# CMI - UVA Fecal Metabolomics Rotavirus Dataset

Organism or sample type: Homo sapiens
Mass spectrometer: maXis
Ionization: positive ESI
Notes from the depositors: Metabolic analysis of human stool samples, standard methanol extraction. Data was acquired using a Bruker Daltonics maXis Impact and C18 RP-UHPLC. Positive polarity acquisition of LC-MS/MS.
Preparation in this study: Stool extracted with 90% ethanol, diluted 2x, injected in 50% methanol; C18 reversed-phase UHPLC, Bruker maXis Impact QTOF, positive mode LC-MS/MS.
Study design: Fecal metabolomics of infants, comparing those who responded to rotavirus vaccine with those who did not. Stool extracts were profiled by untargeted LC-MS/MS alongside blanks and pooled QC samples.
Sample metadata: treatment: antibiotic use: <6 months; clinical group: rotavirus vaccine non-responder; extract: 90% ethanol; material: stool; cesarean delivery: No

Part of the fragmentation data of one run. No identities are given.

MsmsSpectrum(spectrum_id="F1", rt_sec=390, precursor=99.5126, mzs=np.array([78.9984, 88.0052, 97.0091, 98.0076]), intensities=np.array([19, 25, 100, 25]))

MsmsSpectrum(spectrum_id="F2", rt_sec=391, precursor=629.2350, mzs=np.array([87.0433, 89.0610, 99.1159, 130.9996, 133.0848, 141.1704, 159.1180, 163.0767, 175.0965, 197.0735, 215.1128, 254.1423, 259.2618, 261.1101, 265.1676, 283.1780, 285.1062, 288.0882, 299.2573, 315.1571, 317.1783, 321.2128, 329.9220, 333.2250, 335.3165, 337.3889, 409.1437, 409.3024, 441.3529, 469.2886, 503.2639, 507.2190, 513.3578, 611.4584, 612.4839, 629.2390]), intensities=np.array([9, 11, 5, 5, 15, 6, 5, 8, 6, 5, 5, 5, 5, 24, 9, 7, 6, 5, 5, 6, 6, 5, 5, 6, 5, 5, 6, 5, 5, 5, 5, 5, 5, 11, 6, 100]))

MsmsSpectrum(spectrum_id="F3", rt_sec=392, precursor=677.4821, mzs=np.array([97.0683, 121.0524, 121.1081, 134.1022, 135.0840, 147.0779, 152.0079, 155.1456, 157.0994, 173.0905, 173.1326, 200.9290, 204.1453, 208.8666, 227.1275, 277.1915, 277.2158, 289.1734, 320.2664, 337.1070, 349.0977, 365.1391, 366.1488, 409.3094, 435.3355, 437.3319, 450.3039, 469.3518, 484.9269, 623.4218, 642.3870, 673.4635, 674.5344, 675.4053, 675.4431, 677.4822]), intensities=np.array([3, 2, 2, 2, 3, 2, 2, 2, 2, 2, 3, 2, 2, 2, 2, 2, 2, 2, 3, 16, 2, 13, 3, 2, 4, 2, 2, 2, 2, 2, 2, 2, 2, 3, 3, 100]))

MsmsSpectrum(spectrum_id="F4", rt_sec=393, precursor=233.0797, mzs=np.array([79.0519, 93.0667, 102.9686, 105.0327, 105.9638, 106.9608, 109.0649, 117.0370, 132.0261, 156.9999, 158.9777, 164.9884, 167.9618, 175.9813, 183.0001, 201.1332, 211.1458, 226.0504, 233.0813]), intensities=np.array([10, 8, 9, 13, 5, 11, 10, 12, 10, 6, 9, 6, 6, 3, 8, 15, 9, 8, 100]))

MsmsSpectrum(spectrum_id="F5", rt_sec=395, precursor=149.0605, mzs=np.array([84.0414, 89.9392, 95.0485, 105.0327, 107.0867, 116.9707, 126.9667, 130.0077, 149.0618]), intensities=np.array([7, 8, 7, 54, 5, 16, 9, 5, 100]))

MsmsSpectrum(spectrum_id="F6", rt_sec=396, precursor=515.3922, mzs=np.array([133.0867, 134.9767, 137.0949, 144.0788, 148.0851, 149.0983, 171.0105, 201.0399, 220.9057, 225.1663, 231.0733, 234.1910, 241.1483, 243.0621, 248.1743, 256.1485, 259.2162, 265.1407, 281.2353, 315.1910, 321.3221, 325.2085, 332.2184, 341.3065, 345.1395, 357.1351, 359.1995, 374.2759, 396.3164, 431.2354, 443.3369, 472.3305, 480.4292, 512.3568, 513.3583, 515.3923]), intensities=np.array([6, 3, 5, 5, 3, 4, 4, 3, 3, 4, 3, 4, 3, 4, 4, 4, 4, 4, 4, 4, 4, 5, 3, 4, 5, 4, 3, 4, 5, 3, 4, 4, 3, 5, 8, 100]))

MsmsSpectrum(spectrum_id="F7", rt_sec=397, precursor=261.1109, mzs=np.array([95.0855, 131.0797, 141.9577, 176.9351, 179.1466, 187.0298, 192.9974, 193.9285, 201.0461, 250.1567, 261.1137]), intensities=np.array([14, 8, 8, 8, 8, 10, 7, 9, 7, 9, 100]))

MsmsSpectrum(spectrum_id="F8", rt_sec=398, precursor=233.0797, mzs=np.array([166.9912, 173.0738, 187.0265, 201.0013, 209.0639, 233.0776]), intensities=np.array([15, 7, 9, 11, 13, 100]))

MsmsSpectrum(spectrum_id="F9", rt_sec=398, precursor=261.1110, mzs=np.array([177.1678, 185.9983, 245.0328, 261.1121]), intensities=np.array([4, 7, 5, 100]))

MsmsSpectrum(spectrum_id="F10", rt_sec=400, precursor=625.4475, mzs=np.array([81.0711, 107.0864, 118.0925, 121.0722, 133.0897, 135.1181, 143.0877, 156.0949, 175.1942, 203.1437, 206.9683, 209.1358, 221.1341, 233.0599, 245.9420, 265.2043, 285.9557, 291.9454, 293.2249, 317.1786, 322.2206, 329.9716, 331.2202, 342.2830, 394.3306, 401.3217, 409.3556, 420.3469, 437.3448, 562.0039, 563.2877, 566.2592, 611.4820, 622.0275, 623.0537, 623.3823]), intensities=np.array([15, 16, 15, 15, 29, 24, 21, 15, 16, 20, 28, 22, 17, 15, 21, 16, 16, 24, 16, 16, 18, 14, 18, 15, 17, 18, 28, 17, 100, 16, 18, 18, 17, 70, 18, 26]))

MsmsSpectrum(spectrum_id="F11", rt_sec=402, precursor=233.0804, mzs=np.array([83.0845, 85.0987, 113.0965, 113.9630, 122.9557, 133.9294, 135.0117, 141.9788, 146.9635, 149.0119, 157.9519, 158.9780, 166.9864, 190.0031, 203.0484, 205.0763, 208.0038, 233.0785]), intensities=np.array([22, 14, 10, 13, 9, 10, 13, 11, 11, 12, 8, 18, 29, 15, 13, 13, 14, 100]))

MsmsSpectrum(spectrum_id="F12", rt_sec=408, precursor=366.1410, mzs=np.array([81.0700, 133.0261, 145.0299, 149.1318, 151.1004, 156.9979, 167.0132, 168.1780, 187.9832, 238.9632, 243.0793, 243.1030, 254.0981, 265.7490, 269.1507, 285.2632, 311.0092, 322.9701, 329.2725, 339.0056, 361.4231, 366.1416]), intensities=np.array([6, 5, 6, 4, 6, 4, 6, 7, 6, 6, 6, 4, 6, 4, 6, 4, 7, 5, 4, 5, 2, 100]))

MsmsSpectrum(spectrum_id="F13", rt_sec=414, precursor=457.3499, mzs=np.array([77.0073, 77.0366, 83.0861, 86.0991, 110.1049, 133.1000, 137.0582, 145.1027, 147.1206, 149.0565, 163.0788, 169.0989, 173.1364, 181.0541, 181.1206, 195.1029, 198.0817, 210.1786, 213.9933, 217.8842, 242.8425, 245.1855, 257.1424, 262.2285, 263.1653, 267.1052, 269.1791, 276.0929, 399.0677, 410.3445, 419.9762, 434.6516, 440.1339, 455.2367, 455.3271, 457.3541]), intensities=np.array([7, 5, 6, 8, 8, 12, 6, 6, 7, 12, 9, 6, 10, 5, 5, 5, 5, 5, 6, 7, 6, 6, 6, 6, 5, 6, 9, 7, 6, 6, 6, 7, 6, 9, 6, 100]))

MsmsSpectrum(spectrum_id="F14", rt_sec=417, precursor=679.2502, mzs=np.array([107.0836, 130.1295, 148.9596, 149.0952, 158.0670, 175.1386, 178.1214, 198.1363, 205.1614, 220.0887, 225.1512, 230.9856, 243.1135, 245.1396, 246.1636, 247.1022, 253.1720, 261.0918, 337.1052, 338.1024, 352.2642, 362.1878, 365.1365, 366.1383, 393.2964, 401.2863, 422.2745, 428.3217, 506.3736, 523.2794, 533.3027, 595.9449, 659.3852, 666.4897, 675.4426, 677.4666]), intensities=np.array([7, 6, 9, 8, 6, 7, 8, 6, 6, 9, 7, 7, 6, 9, 9, 9, 7, 7, 57, 12, 10, 7, 100, 29, 6, 9, 6, 6, 7, 6, 7, 7, 6, 6, 9, 24]))

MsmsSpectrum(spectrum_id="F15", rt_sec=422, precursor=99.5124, mzs=np.array([78.9988, 88.0045, 91.0078, 92.9481, 93.0032, 97.0098, 97.9539, 98.0079]), intensities=np.array([29, 45, 8, 13, 13, 100, 11, 43]))

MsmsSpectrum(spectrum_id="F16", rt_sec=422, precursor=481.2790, mzs=np.array([93.0724, 109.1004, 117.9607, 123.0316, 125.0946, 135.0427, 136.8794, 143.1064, 155.0011, 155.1076, 166.8712, 171.0800, 177.9615, 181.0610, 191.1053, 208.0144, 211.1324, 239.2496, 270.8478, 285.1319, 287.2470, 304.2703, 330.1736, 348.0840, 348.1284, 355.0396, 397.9010, 403.3053, 453.8257, 464.3335, 466.3788, 479.2694, 479.3533, 481.2812]), intensities=np.array([5, 7, 5, 4, 5, 9, 8, 5, 4, 6, 6, 3, 3, 4, 5, 6, 6, 8, 3, 5, 6, 5, 5, 6, 4, 4, 6, 4, 4, 9, 7, 21, 5, 100]))

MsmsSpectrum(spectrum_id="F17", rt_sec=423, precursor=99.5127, mzs=np.array([78.0007, 78.9983, 79.0184, 83.9955, 87.0043, 88.0040, 89.0017, 94.0622, 97.0092, 98.0075]), intensities=np.array([6, 21, 8, 5, 11, 49, 28, 4, 100, 42]))

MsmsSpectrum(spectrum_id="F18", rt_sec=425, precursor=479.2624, mzs=np.array([87.0796, 105.0727, 109.0932, 121.0672, 123.0789, 127.1519, 149.0984, 153.0241, 155.0860, 167.1415, 173.1356, 177.0531, 179.1072, 181.0655, 187.1493, 199.8641, 205.0332, 216.9014, 265.1515, 273.0626, 287.0032, 303.0533, 303.0755, 304.9667, 305.1404, 307.1064, 308.1093, 337.1067, 358.8055, 413.3414, 417.3430, 420.2469, 441.3320, 477.2931, 477.3815, 479.2614]), intensities=np.array([11, 9, 9, 8, 14, 13, 8, 9, 10, 9, 11, 11, 11, 15, 8, 10, 10, 9, 13, 8, 8, 10, 11, 11, 8, 11, 12, 9, 9, 15, 11, 18, 10, 14, 14, 100]))

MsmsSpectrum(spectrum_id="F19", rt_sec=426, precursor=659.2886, mzs=np.array([115.0774, 116.0644, 129.0747, 154.9943, 159.0365, 181.2306, 182.0856, 195.0518, 195.9969, 201.1600, 211.0984, 215.1495, 221.1152, 225.0260, 244.1625, 253.2936, 294.3611, 313.1814, 336.0131, 336.3825, 346.7831, 348.1983, 363.1800, 368.2036, 409.3493, 417.3276, 444.9373, 445.2424, 487.0549, 496.8420, 528.1621, 641.4224, 656.4126, 656.4559, 657.4251, 659.2885]), intensities=np.array([10, 8, 8, 8, 10, 11, 8, 10, 11, 8, 23, 13, 10, 10, 13, 9, 9, 8, 9, 9, 9, 14, 10, 11, 9, 9, 12, 10, 10, 11, 9, 15, 9, 11, 17, 100]))

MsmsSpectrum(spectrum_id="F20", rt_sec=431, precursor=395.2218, mzs=np.array([98.9627, 116.9743, 126.9668, 129.9917, 131.0008, 131.0925, 143.0013, 145.0183, 152.9959, 157.0126, 167.0374, 170.9962, 173.0096, 174.9922, 176.9868, 184.9870, 186.9882, 187.0332, 189.0056, 191.0187, 195.0725, 199.0009, 200.0312, 203.0231, 205.0484, 209.0784, 313.1658, 315.1701, 331.1819, 349.1890, 350.1919, 351.1712, 367.2037, 369.1986, 372.2102, 393.1795]), intensities=np.array([24, 57, 25, 15, 43, 17, 37, 28, 33, 29, 33, 29, 35, 22, 19, 34, 17, 21, 79, 34, 34, 27, 16, 16, 25, 28, 28, 17, 82, 73, 36, 20, 100, 27, 17, 15]))

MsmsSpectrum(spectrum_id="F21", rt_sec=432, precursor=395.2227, mzs=np.array([116.9729, 124.9911, 126.9828, 131.0020, 132.9973, 143.0005, 145.0159, 155.0150, 156.9922, 158.9996, 160.9915, 162.9871, 167.0384, 170.9967, 172.0031, 174.9895, 176.9898, 177.0063, 181.0563, 184.9851, 189.0088, 203.0258, 209.0863, 241.0760, 313.1702, 314.1764, 331.1842, 332.1840, 333.1754, 349.1874, 351.1930, 367.1410, 367.1991, 368.2095, 369.1956, 393.2634]), intensities=np.array([21, 10, 10, 21, 10, 17, 20, 10, 14, 16, 10, 10, 21, 12, 10, 23, 11, 19, 19, 17, 32, 14, 17, 10, 53, 12, 48, 11, 24, 62, 25, 10, 100, 16, 18, 13]))

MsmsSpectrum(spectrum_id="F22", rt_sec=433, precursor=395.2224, mzs=np.array([115.9639, 116.9765, 126.9704, 128.0615, 131.0030, 139.9983, 141.9996, 142.9998, 151.1127, 153.0243, 155.0152, 158.9707, 159.0131, 165.0222, 170.9931, 171.0345, 174.9916, 176.9863, 178.9953, 187.0570, 189.0004, 191.0245, 209.0851, 213.0440, 293.2123, 311.8167, 315.1678, 331.1824, 333.1628, 339.1736, 349.1929, 350.2072, 351.1856, 367.2031, 368.2025, 369.1920]), intensities=np.array([12, 17, 11, 8, 13, 23, 9, 12, 10, 11, 15, 14, 13, 12, 10, 12, 17, 17, 17, 18, 15, 11, 12, 12, 9, 9, 10, 100, 13, 12, 55, 13, 9, 60, 21, 13]))

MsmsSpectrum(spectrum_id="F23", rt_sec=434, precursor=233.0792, mzs=np.array([115.9645, 173.9538, 191.0229, 192.0096, 193.1202, 215.1640, 233.0816]), intensities=np.array([8, 5, 8, 9, 12, 8, 100]))

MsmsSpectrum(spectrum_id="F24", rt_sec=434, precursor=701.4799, mzs=np.array([80.9475, 81.0695, 83.0824, 115.9620, 125.1007, 133.0850, 162.1014, 165.0860, 201.0566, 202.0812, 209.1311, 225.0748, 239.0409, 298.9652, 317.1733, 321.0594, 321.8615, 352.8707, 354.2526, 365.0907, 365.1415, 368.6835, 384.1720, 395.2919, 396.2556, 407.1368, 440.3595, 510.3591, 557.4250, 613.5671, 658.5006, 697.1945, 697.4042, 698.4211, 699.4799, 701.4786]), intensities=np.array([3, 3, 5, 4, 3, 4, 4, 4, 3, 4, 3, 4, 3, 3, 4, 3, 3, 3, 3, 4, 3, 3, 3, 4, 5, 4, 3, 4, 4, 3, 4, 4, 4, 9, 6, 100]))

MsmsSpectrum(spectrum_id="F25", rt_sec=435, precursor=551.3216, mzs=np.array([97.1076, 115.9618, 137.0997, 147.0687, 160.1187, 163.0705, 166.9979, 178.9585, 185.0144, 195.1379, 203.1427, 207.0347, 223.0684, 225.0405, 247.9249, 250.1442, 284.0144, 285.0251, 297.2625, 298.3458, 299.0638, 355.0741, 368.6681, 369.9585, 371.0980, 372.1013, 373.0824, 424.9833, 449.2816, 450.2550, 477.2436, 480.9911, 548.3601, 549.3325, 549.3924, 551.3204]), intensities=np.array([6, 10, 5, 6, 5, 6, 5, 7, 6, 5, 5, 6, 10, 16, 5, 7, 10, 6, 5, 6, 15, 19, 5, 5, 6, 6, 5, 5, 7, 7, 7, 15, 5, 7, 5, 100]))

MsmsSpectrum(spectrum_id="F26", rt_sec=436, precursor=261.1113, mzs=np.array([75.0458, 105.0690, 120.0840, 127.1171, 135.0049, 141.9228, 160.1118, 169.0861, 194.0204, 201.1214, 205.0410, 209.1294, 219.1977, 233.9041, 243.8913, 244.8813, 251.9075, 261.1123]), intensities=np.array([7, 7, 6, 8, 5, 4, 7, 7, 6, 6, 9, 8, 4, 5, 8, 4, 5, 100]))

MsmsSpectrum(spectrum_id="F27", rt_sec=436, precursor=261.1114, mzs=np.array([80.9467, 89.0617, 98.9615, 111.8568, 170.9777, 182.9824, 200.1168, 204.0262, 215.1775, 228.0676, 233.0316, 233.8952, 240.8805, 245.8857, 261.1125]), intensities=np.array([27, 17, 16, 9, 12, 13, 12, 11, 6, 9, 18, 13, 9, 6, 100]))

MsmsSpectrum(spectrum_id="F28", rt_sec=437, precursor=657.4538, mzs=np.array([81.0681, 85.0646, 85.1003, 111.0814, 115.0726, 158.0123, 165.0960, 167.0744, 171.0969, 173.1231, 192.0747, 195.8066, 199.0273, 203.1048, 213.0014, 233.1297, 239.2344, 261.0449, 261.1092, 277.1869, 293.0574, 299.0652, 309.2843, 312.2548, 338.1156, 375.1990, 379.1012, 403.1932, 427.1742, 438.2818, 467.8072, 468.3637, 597.4675, 654.3218, 655.4641, 657.4518]), intensities=np.array([4, 4, 4, 4, 4, 4, 4, 3, 7, 4, 5, 5, 6, 4, 3, 4, 5, 3, 6, 5, 4, 5, 5, 5, 4, 4, 4, 4, 4, 5, 5, 4, 5, 6, 4, 100]))

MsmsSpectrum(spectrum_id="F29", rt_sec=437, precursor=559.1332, mzs=np.array([97.0609, 123.0452, 133.0908, 133.9887, 152.0638, 161.0590, 194.1154, 198.0078, 207.0677, 210.0287, 217.1494, 225.0567, 226.1221, 240.9548, 259.0340, 283.0353, 284.0451, 301.0584, 301.2205, 337.1105, 343.0228, 357.0597, 372.1239, 401.1866, 407.0337, 421.3038, 429.0659, 431.1690, 443.0802, 447.1276, 496.2548, 541.3983, 556.3583, 556.3989, 557.3779, 559.1331]), intensities=np.array([8, 13, 7, 5, 8, 9, 7, 5, 7, 6, 7, 12, 6, 6, 5, 7, 8, 9, 6, 9, 8, 5, 6, 8, 8, 7, 4, 8, 4, 9, 5, 5, 5, 5, 16, 100]))

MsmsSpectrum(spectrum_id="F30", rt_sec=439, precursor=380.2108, mzs=np.array([98.9618, 102.9684, 114.9867, 128.9847, 142.9790, 145.0124, 151.0061, 153.0224, 155.0045, 156.9816, 157.0158, 166.9989, 169.0047, 171.0006, 172.9979, 174.9915, 181.0533, 182.0599, 183.0340, 184.0000, 185.0109, 189.0066, 190.9963, 199.0291, 203.0203, 209.0695, 228.0621, 241.0741, 251.1210, 267.0926, 337.1723, 338.1711, 339.1823, 357.1963, 359.1935, 365.8065]), intensities=np.array([15, 14, 17, 19, 23, 30, 38, 35, 14, 19, 37, 18, 22, 36, 15, 91, 31, 18, 16, 16, 58, 76, 25, 29, 62, 15, 15, 15, 21, 16, 45, 17, 82, 100, 39, 17]))

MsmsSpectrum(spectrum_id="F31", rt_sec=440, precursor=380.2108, mzs=np.array([114.9661, 131.0000, 132.9973, 140.9856, 142.9789, 142.9996, 151.0965, 152.9944, 153.0243, 157.0148, 159.0142, 167.0345, 171.0009, 172.9916, 174.9904, 176.9848, 177.0119, 177.9863, 181.0278, 181.0522, 185.0127, 187.0036, 187.0252, 189.0066, 195.0709, 199.0005, 199.0267, 203.0258, 213.0186, 237.1119, 255.0929, 337.1714, 339.1823, 341.1759, 357.1974, 359.1891]), intensities=np.array([17, 92, 32, 62, 35, 42, 18, 33, 40, 30, 18, 40, 32, 25, 63, 27, 18, 19, 27, 23, 46, 18, 20, 100, 30, 20, 48, 23, 32, 30, 22, 47, 90, 47, 91, 45]))

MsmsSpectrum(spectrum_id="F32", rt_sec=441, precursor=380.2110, mzs=np.array([118.9803, 124.9903, 131.0011, 132.9955, 143.0022, 152.9967, 153.0200, 155.0415, 163.9860, 164.9938, 169.0156, 170.9930, 171.0306, 173.0200, 174.9920, 185.0107, 189.0064, 191.0066, 199.0037, 199.0285, 203.0223, 205.0163, 207.0696, 217.0371, 219.0308, 227.0560, 237.1146, 241.0735, 283.1201, 337.1666, 339.1863, 340.1845, 357.1928, 358.1968, 359.1979, 360.1953]), intensities=np.array([15, 14, 27, 12, 21, 23, 23, 17, 20, 20, 17, 22, 15, 14, 30, 30, 76, 13, 18, 31, 32, 22, 12, 17, 12, 22, 15, 19, 13, 35, 81, 15, 100, 13, 19, 15]))

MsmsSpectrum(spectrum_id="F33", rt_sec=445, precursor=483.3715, mzs=np.array([79.0554, 83.0876, 85.0693, 89.0621, 95.0850, 97.0988, 99.0819, 101.0921, 111.1176, 123.1131, 125.0952, 125.1320, 132.0022, 133.0851, 135.0833, 140.9803, 147.0858, 161.1345, 168.9602, 171.1027, 172.1090, 185.0101, 189.1134, 190.1190, 209.1283, 239.1142, 239.9814, 267.1482, 289.2605, 318.9126, 395.7793, 404.0860, 436.3648, 437.0735, 481.3561, 483.3753]), intensities=np.array([6, 5, 5, 5, 9, 7, 4, 5, 5, 6, 17, 7, 5, 5, 6, 4, 5, 4, 4, 11, 6, 5, 19, 5, 5, 5, 5, 4, 6, 4, 4, 5, 5, 5, 10, 100]))

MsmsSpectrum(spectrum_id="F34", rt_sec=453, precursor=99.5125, mzs=np.array([78.9984, 84.9439, 84.9948, 88.0033, 89.0007, 93.0010, 96.9441, 97.0099]), intensities=np.array([5, 4, 6, 45, 8, 9, 6, 100]))

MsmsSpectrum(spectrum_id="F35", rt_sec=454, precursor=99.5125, mzs=np.array([78.9991, 79.9958, 80.0508, 88.0040, 88.9976, 97.0092, 98.0087]), intensities=np.array([20, 8, 6, 100, 14, 73, 34]))

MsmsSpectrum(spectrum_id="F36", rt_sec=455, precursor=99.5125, mzs=np.array([77.9386, 78.9996, 87.0060, 88.0050, 89.0021, 97.0102, 98.0090]), intensities=np.array([6, 21, 9, 41, 7, 100, 33]))

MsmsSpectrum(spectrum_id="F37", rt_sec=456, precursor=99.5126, mzs=np.array([78.9998, 83.9987, 88.0042, 89.0024, 93.0014, 97.0102, 98.0059]), intensities=np.array([13, 6, 44, 12, 9, 100, 23]))

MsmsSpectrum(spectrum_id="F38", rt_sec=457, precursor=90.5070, mzs=np.array([78.9911, 88.0051]), intensities=np.array([59, 100]))

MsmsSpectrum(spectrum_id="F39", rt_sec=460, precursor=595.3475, mzs=np.array([81.0698, 113.0948, 115.0565, 121.0660, 121.0995, 135.1192, 138.9862, 183.1047, 198.8555, 208.9999, 210.1758, 247.2422, 263.0314, 265.2516, 266.2478, 275.1664, 283.1284, 283.2601, 287.1475, 298.2549, 299.0680, 305.9963, 310.3127, 339.1212, 384.7519, 385.0749, 421.1967, 448.6640, 468.2780, 539.2749, 547.9844, 548.9365, 593.3332, 593.3875, 593.5617, 595.3397]), intensities=np.array([8, 5, 5, 7, 5, 6, 4, 6, 7, 4, 6, 4, 5, 7, 5, 4, 5, 10, 4, 4, 6, 4, 5, 5, 4, 6, 6, 7, 5, 14, 6, 6, 17, 11, 6, 100]))

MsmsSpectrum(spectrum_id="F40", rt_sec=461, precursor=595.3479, mzs=np.array([81.0295, 81.0709, 151.1016, 157.1059, 157.1304, 173.1346, 177.1390, 184.8888, 185.0260, 200.8965, 235.2348, 255.1247, 255.1479, 257.0362, 265.2513, 312.3328, 313.2906, 337.2534, 339.1970, 347.2448, 349.9772, 351.1970, 355.0685, 357.0733, 386.8071, 391.2099, 426.1271, 453.3499, 476.2559, 519.3933, 528.0023, 551.3725, 553.3860, 592.3923, 593.3325, 595.3442]), intensities=np.array([7, 6, 8, 5, 10, 9, 11, 6, 6, 6, 8, 7, 6, 10, 9, 7, 7, 7, 6, 7, 8, 7, 6, 7, 6, 10, 7, 6, 7, 9, 6, 9, 9, 10, 30, 100]))
